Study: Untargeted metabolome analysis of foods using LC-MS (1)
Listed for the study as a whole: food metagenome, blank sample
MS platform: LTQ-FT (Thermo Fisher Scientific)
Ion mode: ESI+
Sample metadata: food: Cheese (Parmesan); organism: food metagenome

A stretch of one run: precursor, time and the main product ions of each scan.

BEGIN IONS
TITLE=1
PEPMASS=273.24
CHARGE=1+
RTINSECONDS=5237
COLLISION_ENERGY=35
255.05 100
227.23 9
129.22 8
106.87 7
249.87 6
105.03 5
264.20 5
243.40 5
255.78 4
END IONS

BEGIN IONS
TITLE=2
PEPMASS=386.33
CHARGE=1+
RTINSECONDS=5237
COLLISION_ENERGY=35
368.25 100
END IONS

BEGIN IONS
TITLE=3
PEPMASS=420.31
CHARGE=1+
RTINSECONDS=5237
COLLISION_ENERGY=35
402.31 100
371.34 4
END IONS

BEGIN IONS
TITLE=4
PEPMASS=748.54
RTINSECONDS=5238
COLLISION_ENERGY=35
731.47 100
730.74 22
589.43 17
643.25 13
712.86 11
485.29 8
740.26 8
456.65 8
397.38 7
220.97 7
503.41 6
272.85 6
624.72 6
669.70 5
END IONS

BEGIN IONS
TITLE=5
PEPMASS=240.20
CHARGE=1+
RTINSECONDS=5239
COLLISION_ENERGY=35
222.09 100
125.08 73
212.14 53
118.99 52
204.40 44
180.17 44
END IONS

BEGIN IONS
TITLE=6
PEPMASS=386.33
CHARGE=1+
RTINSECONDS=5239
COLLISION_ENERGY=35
368.24 100
END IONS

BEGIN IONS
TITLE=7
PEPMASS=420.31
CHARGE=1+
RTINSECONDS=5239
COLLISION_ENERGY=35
402.21 100
END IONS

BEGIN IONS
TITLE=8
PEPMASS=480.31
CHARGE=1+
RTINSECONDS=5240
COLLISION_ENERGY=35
339.33 100
462.36 5
END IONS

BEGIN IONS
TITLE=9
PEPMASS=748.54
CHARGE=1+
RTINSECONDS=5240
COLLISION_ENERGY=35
731.37 100
730.64 27
699.48 24
713.62 16
476.10 12
687.19 10
591.28 9
309.01 6
704.19 6
740.36 5
229.18 5
406.21 5
418.57 4
376.33 4
END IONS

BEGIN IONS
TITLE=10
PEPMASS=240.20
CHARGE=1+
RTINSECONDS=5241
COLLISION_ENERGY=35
204.64 100
199.16 60
156.19 35
192.21 33
191.14 23
END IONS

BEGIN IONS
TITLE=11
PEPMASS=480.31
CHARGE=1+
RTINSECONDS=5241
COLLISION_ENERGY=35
339.30 100
462.31 10
END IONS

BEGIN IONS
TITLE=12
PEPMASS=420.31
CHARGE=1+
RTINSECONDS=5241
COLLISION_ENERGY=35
402.23 100
END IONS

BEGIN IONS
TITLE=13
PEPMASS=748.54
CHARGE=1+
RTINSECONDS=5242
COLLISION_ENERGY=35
731.29 100
308.92 10
730.36 7
353.29 6
229.02 6
264.91 6
687.41 5
431.34 5
705.10 4
465.54 4
END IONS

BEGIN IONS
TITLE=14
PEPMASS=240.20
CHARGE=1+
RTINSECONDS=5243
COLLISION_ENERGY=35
222.22 100
193.92 35
212.43 21
184.02 20
194.84 14
183.08 11
125.97 9
119.25 6
END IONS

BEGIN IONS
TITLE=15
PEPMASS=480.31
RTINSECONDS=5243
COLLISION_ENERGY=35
339.37 100
462.27 7
END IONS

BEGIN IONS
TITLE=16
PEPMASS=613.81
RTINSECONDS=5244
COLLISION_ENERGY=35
328.24 100
596.31 23
597.37 21
595.31 18
284.28 11
552.26 9
479.20 7
567.45 6
311.23 6
286.31 6
267.80 5
500.50 5
468.59 4
END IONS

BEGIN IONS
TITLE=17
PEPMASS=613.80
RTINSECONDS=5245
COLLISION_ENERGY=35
328.30 100
596.50 51
597.42 28
595.34 23
327.11 12
313.15 11
294.42 10
323.20 10
284.18 8
352.10 7
226.04 7
570.34 7
525.30 7
537.49 6
END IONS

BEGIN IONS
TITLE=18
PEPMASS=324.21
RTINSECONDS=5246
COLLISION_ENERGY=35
268.23 100
END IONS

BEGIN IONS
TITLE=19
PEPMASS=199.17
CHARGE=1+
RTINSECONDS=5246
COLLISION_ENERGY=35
182.03 100
164.05 25
87.91 11
102.09 9
116.11 7
153.98 6
END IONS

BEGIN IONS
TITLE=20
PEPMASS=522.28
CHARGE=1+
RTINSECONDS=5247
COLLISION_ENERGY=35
505.09 100
338.25 17
264.25 6
418.46 6
499.54 5
154.89 5
END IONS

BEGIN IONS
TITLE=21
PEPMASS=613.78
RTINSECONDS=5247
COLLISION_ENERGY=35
328.33 100
596.40 48
597.40 26
595.33 22
552.49 18
583.43 11
300.20 10
285.20 9
313.37 7
284.22 7
269.17 6
268.16 6
579.95 5
327.18 5
END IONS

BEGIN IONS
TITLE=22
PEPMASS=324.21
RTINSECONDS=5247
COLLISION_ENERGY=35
268.21 100
212.17 5
END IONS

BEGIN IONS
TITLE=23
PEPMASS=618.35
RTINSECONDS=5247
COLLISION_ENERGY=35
601.43 100
600.79 41
529.18 17
401.20 8
END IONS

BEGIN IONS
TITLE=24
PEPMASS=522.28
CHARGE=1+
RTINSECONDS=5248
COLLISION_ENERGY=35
504.25 100
337.36 21
263.20 8
417.23 7
END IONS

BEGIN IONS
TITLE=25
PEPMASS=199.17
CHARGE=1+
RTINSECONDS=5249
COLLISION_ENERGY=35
182.12 100
164.06 18
88.00 16
102.03 15
116.07 10
154.10 9
144.03 7
130.06 5
END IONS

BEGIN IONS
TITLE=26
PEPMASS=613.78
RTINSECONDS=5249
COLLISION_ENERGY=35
328.26 100
596.38 64
595.63 33
597.27 32
552.47 28
549.89 11
269.24 11
285.21 11
313.37 10
284.12 9
572.80 9
567.06 9
604.12 9
356.90 8
END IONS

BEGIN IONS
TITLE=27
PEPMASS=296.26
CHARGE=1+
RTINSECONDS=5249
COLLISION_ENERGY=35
278.22 100
279.22 64
261.25 19
250.09 18
255.20 17
240.25 14
194.91 12
254.43 9
275.43 9
207.18 8
260.23 8
135.04 8
246.29 8
133.30 7
END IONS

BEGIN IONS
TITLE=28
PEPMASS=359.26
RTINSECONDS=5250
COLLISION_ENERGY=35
341.26 100
251.23 23
265.31 11
247.36 6
342.01 5
315.29 5
END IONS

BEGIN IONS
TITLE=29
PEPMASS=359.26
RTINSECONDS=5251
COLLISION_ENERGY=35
341.22 100
251.28 29
265.11 10
247.24 7
323.37 5
350.32 5
315.09 4
END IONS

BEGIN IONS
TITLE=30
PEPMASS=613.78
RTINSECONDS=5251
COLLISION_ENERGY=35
328.22 100
596.49 38
597.28 30
482.35 26
595.32 24
310.45 16
470.63 14
575.48 13
579.30 13
433.29 13
242.02 12
569.39 10
269.12 10
577.30 9
END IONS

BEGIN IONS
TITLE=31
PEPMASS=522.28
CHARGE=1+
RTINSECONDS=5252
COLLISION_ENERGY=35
504.17 100
337.29 23
END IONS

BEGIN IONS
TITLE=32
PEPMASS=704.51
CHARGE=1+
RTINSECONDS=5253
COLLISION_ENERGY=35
687.30 100
547.24 9
686.23 8
643.36 8
599.25 6
229.19 6
273.13 5
326.49 5
381.51 4
309.36 4
END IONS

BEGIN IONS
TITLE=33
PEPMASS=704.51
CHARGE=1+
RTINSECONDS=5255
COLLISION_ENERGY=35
687.35 100
686.73 19
435.99 7
669.48 6
317.02 5
599.42 5
265.30 5
614.87 5
379.23 5
352.83 4
493.01 4
642.41 4
643.50 4
END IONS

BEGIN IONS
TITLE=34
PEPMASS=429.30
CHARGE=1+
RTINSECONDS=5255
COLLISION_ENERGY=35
411.32 100
393.36 6
END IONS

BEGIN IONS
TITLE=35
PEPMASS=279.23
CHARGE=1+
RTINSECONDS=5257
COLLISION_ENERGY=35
261.23 100
243.27 64
223.17 26
195.11 24
181.10 16
209.15 15
205.02 14
151.05 14
94.92 13
163.08 12
165.11 12
136.94 11
173.08 10
179.12 10
END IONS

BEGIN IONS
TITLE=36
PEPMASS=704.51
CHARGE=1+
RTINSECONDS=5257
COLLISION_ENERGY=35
687.31 100
273.07 8
316.95 6
353.19 4
END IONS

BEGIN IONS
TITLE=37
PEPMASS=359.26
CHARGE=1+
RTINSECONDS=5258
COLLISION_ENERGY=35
341.23 100
251.26 21
265.29 11
247.26 5
313.26 4
END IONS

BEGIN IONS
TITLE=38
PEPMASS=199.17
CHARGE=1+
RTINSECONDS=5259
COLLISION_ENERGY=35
181.06 100
163.13 19
END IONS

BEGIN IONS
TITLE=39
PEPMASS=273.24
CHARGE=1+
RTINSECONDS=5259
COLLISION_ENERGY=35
255.20 100
256.09 37
128.98 26
231.34 20
241.89 16
236.96 15
195.15 13
227.05 11
167.10 11
191.15 10
171.01 8
137.07 8
273.28 8
203.22 7
END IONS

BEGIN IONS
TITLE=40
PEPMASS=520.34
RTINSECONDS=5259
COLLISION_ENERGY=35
502.47 100
184.07 48
371.04 8
501.44 7
510.62 6
467.47 5
244.97 5
364.62 4
END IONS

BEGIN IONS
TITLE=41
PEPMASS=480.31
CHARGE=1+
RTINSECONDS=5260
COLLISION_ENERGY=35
340.38 100
463.40 47
339.47 17
462.71 14
419.95 7
END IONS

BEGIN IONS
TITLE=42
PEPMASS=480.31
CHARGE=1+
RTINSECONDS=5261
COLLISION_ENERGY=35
340.41 100
463.24 69
339.34 32
462.33 18
337.35 5
420.28 4
END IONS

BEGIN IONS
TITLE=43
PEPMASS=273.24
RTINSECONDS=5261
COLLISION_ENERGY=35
255.18 100
189.31 18
245.15 15
129.02 15
132.86 11
166.74 10
83.86 9
226.98 8
214.41 8
256.08 7
195.08 7
163.26 7
END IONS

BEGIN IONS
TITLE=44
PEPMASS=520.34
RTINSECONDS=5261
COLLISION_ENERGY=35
502.55 100
184.07 77
501.90 22
520.40 9
503.47 5
443.27 5
473.62 4
285.30 4
END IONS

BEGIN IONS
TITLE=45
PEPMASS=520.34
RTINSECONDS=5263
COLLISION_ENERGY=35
502.38 100
184.05 66
455.49 9
449.47 7
371.23 5
388.51 4
423.14 4
END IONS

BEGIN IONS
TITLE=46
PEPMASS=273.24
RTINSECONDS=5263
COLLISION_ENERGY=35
255.21 100
167.14 58
196.90 29
187.25 17
237.17 14
176.53 14
254.02 12
184.27 11
END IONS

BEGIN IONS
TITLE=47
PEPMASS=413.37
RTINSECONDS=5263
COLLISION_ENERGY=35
350.30 100
395.30 37
367.28 6
265.28 5
327.29 5
319.59 4
377.43 4
END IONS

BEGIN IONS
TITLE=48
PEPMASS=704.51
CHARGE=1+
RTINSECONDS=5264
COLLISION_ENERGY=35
687.35 100
688.54 80
670.23 11
442.21 10
547.36 8
433.91 7
511.37 6
560.81 5
517.38 5
317.07 4
END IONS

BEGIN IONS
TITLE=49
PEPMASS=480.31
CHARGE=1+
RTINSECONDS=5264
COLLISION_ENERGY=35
339.34 100
462.25 79
419.16 6
END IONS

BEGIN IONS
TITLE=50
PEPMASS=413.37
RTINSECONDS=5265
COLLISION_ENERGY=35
350.29 100
395.27 20
367.33 8
396.33 7
355.05 5
339.51 5
340.91 4
END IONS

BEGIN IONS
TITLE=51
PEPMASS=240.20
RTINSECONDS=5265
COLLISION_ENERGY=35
222.18 100
198.86 97
223.16 79
150.09 49
191.81 46
100.08 37
196.20 36
196.96 32
212.06 31
108.89 21
166.09 19
125.94 15
END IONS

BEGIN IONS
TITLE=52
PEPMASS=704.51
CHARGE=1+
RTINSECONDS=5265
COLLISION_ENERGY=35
687.29 100
688.49 50
547.33 7
273.00 6
694.10 5
548.39 5
441.26 4
END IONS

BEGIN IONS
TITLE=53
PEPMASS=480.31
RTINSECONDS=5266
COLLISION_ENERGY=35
339.35 100
462.25 92
419.23 6
END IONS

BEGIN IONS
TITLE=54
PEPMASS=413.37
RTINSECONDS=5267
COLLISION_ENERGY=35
350.38 100
395.30 26
349.73 15
367.27 14
END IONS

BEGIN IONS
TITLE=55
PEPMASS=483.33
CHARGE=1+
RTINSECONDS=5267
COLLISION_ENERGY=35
465.39 100
464.36 34
184.07 24
342.32 6
END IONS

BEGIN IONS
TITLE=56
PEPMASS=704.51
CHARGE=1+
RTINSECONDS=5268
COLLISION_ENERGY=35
687.41 100
688.42 54
353.26 10
265.14 8
273.14 8
308.99 8
493.31 6
617.43 6
397.30 6
274.11 5
204.30 5
643.41 4
440.39 4
581.19 4
END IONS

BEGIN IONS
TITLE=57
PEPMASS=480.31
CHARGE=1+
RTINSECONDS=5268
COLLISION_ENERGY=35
462.22 100
339.39 81
419.22 6
END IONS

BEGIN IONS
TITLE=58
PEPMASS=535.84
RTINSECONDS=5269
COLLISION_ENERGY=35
475.22 100
499.47 38
388.19 29
518.02 26
517.28 24
380.39 21
520.55 19
497.43 18
480.88 16
420.09 15
382.72 14
340.98 11
423.30 10
285.32 10
END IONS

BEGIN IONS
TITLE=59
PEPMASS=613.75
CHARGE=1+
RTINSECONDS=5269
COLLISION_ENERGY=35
328.23 100
596.33 72
595.61 59
567.61 34
482.01 27
581.07 26
430.41 26
495.44 24
506.10 18
393.41 16
267.28 16
451.43 16
487.86 15
285.32 14
END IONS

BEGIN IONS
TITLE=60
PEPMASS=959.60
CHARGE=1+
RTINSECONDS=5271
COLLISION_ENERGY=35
480.36 100
941.45 12
462.23 11
869.68 7
619.05 6
898.22 6
339.28 5
829.62 4
END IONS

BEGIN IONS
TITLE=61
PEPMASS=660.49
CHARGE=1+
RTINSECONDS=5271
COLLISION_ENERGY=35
643.41 100
642.63 11
503.27 8
555.29 6
625.48 5
273.09 4
265.23 4
309.21 4
END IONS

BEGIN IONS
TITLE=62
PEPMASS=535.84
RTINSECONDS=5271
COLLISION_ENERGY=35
475.23 100
518.24 56
517.25 40
491.30 18
435.49 16
365.48 16
335.14 15
500.58 14
403.14 13
420.10 11
345.05 10
519.34 10
447.30 10
436.96 10
END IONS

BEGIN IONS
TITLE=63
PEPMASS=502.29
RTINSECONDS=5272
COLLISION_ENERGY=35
459.37 100
441.32 55
484.38 21
483.40 5
END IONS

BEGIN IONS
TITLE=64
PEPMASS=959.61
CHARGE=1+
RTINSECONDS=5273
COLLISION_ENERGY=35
480.41 100
339.35 19
462.20 16
585.31 10
419.36 8
479.77 7
898.62 5
667.12 5
END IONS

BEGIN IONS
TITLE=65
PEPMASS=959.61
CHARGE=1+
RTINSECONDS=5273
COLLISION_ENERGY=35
481.23 100
480.44 95
928.88 62
462.63 46
644.53 29
768.40 20
339.41 19
506.41 19
436.98 14
487.33 14
812.25 13
903.76 10
670.50 10
795.80 10
END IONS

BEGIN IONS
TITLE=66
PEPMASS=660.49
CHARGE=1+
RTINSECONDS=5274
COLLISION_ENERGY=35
643.47 100
642.86 18
273.11 8
353.27 6
471.32 5
503.26 5
265.08 5
415.60 4
229.04 4
555.18 4
END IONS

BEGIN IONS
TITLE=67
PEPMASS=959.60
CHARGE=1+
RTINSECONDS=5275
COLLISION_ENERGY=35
480.24 100
339.28 17
462.23 9
867.84 6
886.40 4
681.50 4
END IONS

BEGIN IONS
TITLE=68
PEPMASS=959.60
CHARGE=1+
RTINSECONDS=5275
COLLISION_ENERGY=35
480.22 100
481.33 40
462.28 17
339.33 15
898.99 9
463.17 7
916.91 5
944.60 5
790.83 4
END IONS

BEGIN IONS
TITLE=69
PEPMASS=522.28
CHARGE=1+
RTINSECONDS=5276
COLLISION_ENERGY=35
504.39 100
503.56 47
337.36 30
184.09 6
263.23 5
END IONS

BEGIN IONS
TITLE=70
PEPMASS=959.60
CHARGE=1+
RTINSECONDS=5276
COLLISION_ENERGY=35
480.59 100
481.35 55
464.17 46
543.46 28
340.44 27
482.45 27
943.29 26
605.24 24
848.85 24
463.21 21
950.79 18
873.79 17
916.34 16
477.33 13
END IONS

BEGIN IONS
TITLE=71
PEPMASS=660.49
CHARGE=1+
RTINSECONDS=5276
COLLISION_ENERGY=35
643.47 100
642.78 12
503.34 8
272.97 6
228.91 6
309.04 5
END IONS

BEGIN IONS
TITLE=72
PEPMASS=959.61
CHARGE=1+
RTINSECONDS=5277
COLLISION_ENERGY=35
480.31 100
481.36 56
339.44 25
845.33 23
942.21 22
340.49 15
462.40 10
419.00 6
463.41 6
899.24 5
END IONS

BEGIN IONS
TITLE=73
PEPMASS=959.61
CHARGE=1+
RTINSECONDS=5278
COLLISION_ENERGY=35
481.27 100
480.35 53
482.25 36
753.39 26
837.90 23
826.44 21
952.27 21
915.33 15
829.35 13
943.64 13
320.54 12
462.32 8
934.81 8
464.47 8
END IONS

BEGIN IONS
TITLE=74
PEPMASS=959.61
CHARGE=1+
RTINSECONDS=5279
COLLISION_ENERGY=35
481.19 100
339.71 33
719.41 33
648.39 29
889.43 26
482.38 21
480.47 15
705.60 15
820.01 11
751.54 10
799.53 9
463.96 7
608.29 7
903.16 5
END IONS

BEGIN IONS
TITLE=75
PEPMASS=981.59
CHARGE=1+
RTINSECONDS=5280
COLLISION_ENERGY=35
502.29 100
920.15 49
963.32 33
859.64 27
441.50 26
920.96 20
459.19 19
643.71 18
964.55 17
625.40 16
373.90 14
812.24 14
295.33 13
504.21 12
END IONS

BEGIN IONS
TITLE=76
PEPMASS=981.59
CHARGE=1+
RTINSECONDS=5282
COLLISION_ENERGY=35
502.29 100
963.56 73
859.43 64
964.36 29
902.65 20
920.78 19
625.52 17
416.97 15
920.12 14
549.11 14
806.53 13
807.67 12
427.06 11
418.08 11
END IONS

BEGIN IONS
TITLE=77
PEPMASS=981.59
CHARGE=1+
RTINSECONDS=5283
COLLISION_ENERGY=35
502.26 100
963.72 44
945.22 29
806.39 27
964.53 21
853.72 21
858.93 20
938.60 20
927.00 17
813.93 17
904.00 16
694.74 16
709.42 14
859.57 14
END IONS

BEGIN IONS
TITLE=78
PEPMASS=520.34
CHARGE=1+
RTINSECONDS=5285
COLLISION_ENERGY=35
502.49 100
184.06 22
END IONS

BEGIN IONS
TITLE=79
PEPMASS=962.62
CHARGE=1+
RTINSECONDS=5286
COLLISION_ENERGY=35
339.29 100
587.99 92
END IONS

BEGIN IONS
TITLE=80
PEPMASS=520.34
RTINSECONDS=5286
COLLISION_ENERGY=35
502.51 100
184.11 18
END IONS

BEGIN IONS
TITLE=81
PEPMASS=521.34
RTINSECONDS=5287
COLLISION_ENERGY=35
502.41 100
503.49 79
184.04 24
END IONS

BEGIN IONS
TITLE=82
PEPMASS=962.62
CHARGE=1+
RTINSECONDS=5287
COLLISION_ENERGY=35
481.07 100
898.65 35
522.39 27
482.69 23
715.42 18
END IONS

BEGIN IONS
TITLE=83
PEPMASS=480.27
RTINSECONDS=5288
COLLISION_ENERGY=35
462.23 100
339.34 54
419.18 7
END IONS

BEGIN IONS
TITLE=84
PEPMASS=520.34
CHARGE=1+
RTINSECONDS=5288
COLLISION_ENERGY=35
502.44 100
184.01 21
END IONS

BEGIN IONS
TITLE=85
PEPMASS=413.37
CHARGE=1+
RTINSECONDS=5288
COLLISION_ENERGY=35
350.22 100
396.40 13
367.39 7
395.33 6
END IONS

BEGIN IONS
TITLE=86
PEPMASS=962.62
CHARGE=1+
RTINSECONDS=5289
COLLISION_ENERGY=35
481.32 100
900.55 86
944.65 56
480.39 50
339.61 50
901.57 50
596.79 34
564.75 33
463.21 31
374.42 29
895.36 28
749.70 22
849.54 18
899.41 17
END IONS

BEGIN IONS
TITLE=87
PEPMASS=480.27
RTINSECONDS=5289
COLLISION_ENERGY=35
462.30 100
339.42 59
419.17 6
END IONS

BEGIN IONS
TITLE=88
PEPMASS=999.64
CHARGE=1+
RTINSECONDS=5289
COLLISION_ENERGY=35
877.35 100
937.61 85
598.27 71
702.83 60
938.53 50
976.90 43
681.65 33
END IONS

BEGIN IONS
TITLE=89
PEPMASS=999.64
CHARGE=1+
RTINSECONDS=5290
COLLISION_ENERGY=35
938.44 100
939.50 65
895.27 53
940.47 31
950.25 25
769.79 24
956.65 22
868.87 21
335.54 19
964.13 16
915.69 16
537.23 14
792.66 12
736.49 10
END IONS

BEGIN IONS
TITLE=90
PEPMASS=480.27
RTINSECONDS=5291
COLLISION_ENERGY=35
462.23 100
339.40 55
419.19 7
END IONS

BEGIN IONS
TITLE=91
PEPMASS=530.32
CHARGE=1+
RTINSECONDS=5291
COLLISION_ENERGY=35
512.32 100
389.35 69
469.18 17
481.48 4
513.08 4
END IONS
